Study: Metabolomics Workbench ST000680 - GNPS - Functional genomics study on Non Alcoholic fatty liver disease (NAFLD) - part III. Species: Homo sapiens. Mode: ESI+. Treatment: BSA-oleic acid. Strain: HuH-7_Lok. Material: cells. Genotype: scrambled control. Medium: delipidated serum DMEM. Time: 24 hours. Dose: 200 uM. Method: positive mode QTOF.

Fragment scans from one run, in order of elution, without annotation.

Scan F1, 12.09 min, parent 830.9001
```text
  369.3488 ... 10
  784.8771 ... 1
  828.2480 ... 1
  830.8985 ... 100
```

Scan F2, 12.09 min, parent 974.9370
```text
  369.3496 ... 3
  603.5333 ... 10
  631.5607 ... 2
  649.5901 ... 5
  649.6460 ... 4
  673.5943 ... 4
  675.6551 ... 100
  701.6782 ... 14
  703.6795 ... 2
  957.9090 ... 6
```

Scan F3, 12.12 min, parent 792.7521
```text
  301.2900 ... 13
  369.3500 ... 68
  381.3521 ... 13
  383.3629 ... 78
  493.4221 ... 11
  521.4564 ... 23
  651.5323 ... 60
  734.5507 ... 10
  749.5002 ... 11
  792.7454 ... 100
```

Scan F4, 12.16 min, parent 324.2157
```text
  149.0227 ... 47
  205.0842 ... 19
  237.1666 ... 2
  279.1595 ... 33
  282.1768 ... 4
  306.2013 ... 5
  306.2235 ... 4
  307.2529 ... 6
  307.2741 ... 2
  324.2137 ... 100
```

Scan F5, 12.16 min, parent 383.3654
```text
  147.1167 ... 2
  175.1503 ... 2
  189.1616 ... 3
  217.1939 ... 2
  271.2461 ... 3
  287.2735 ... 3
  301.1389 ... 34
  301.2861 ... 13
  313.2876 ... 8
  383.3635 ... 100
```

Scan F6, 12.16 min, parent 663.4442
```text
  327.0796 ... 2
  340.2985 ... 2
  383.1482 ... 5
  439.2057 ... 3
  495.2640 ... 20
  551.3292 ... 19
  551.3708 ... 1
  607.3916 ... 21
  646.5475 ... 1
  663.4521 ... 100
```

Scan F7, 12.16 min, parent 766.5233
```text
  369.3507 ... 100
  383.3640 ... 15
  625.5159 ... 13
  749.5089 ... 2
  749.7051 ... 3
  766.5295 ... 37
```

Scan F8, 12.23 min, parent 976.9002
```text
  367.3333 ... 2
  369.3505 ... 2
  621.5593 ... 10
  623.5726 ... 7
  649.5919 ... 40
  651.6050 ... 10
  675.6051 ... 9
  677.6226 ... 18
  703.6378 ... 1
  976.8998 ... 100
```

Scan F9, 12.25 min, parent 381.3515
```text
  60.0828 ... 3
  102.1282 ... 100
  103.1311 ... 42
  149.0214 ... 3
  229.1940 ... 2
  299.2724 ... 7
  311.2719 ... 3
  381.3481 ... 36
```
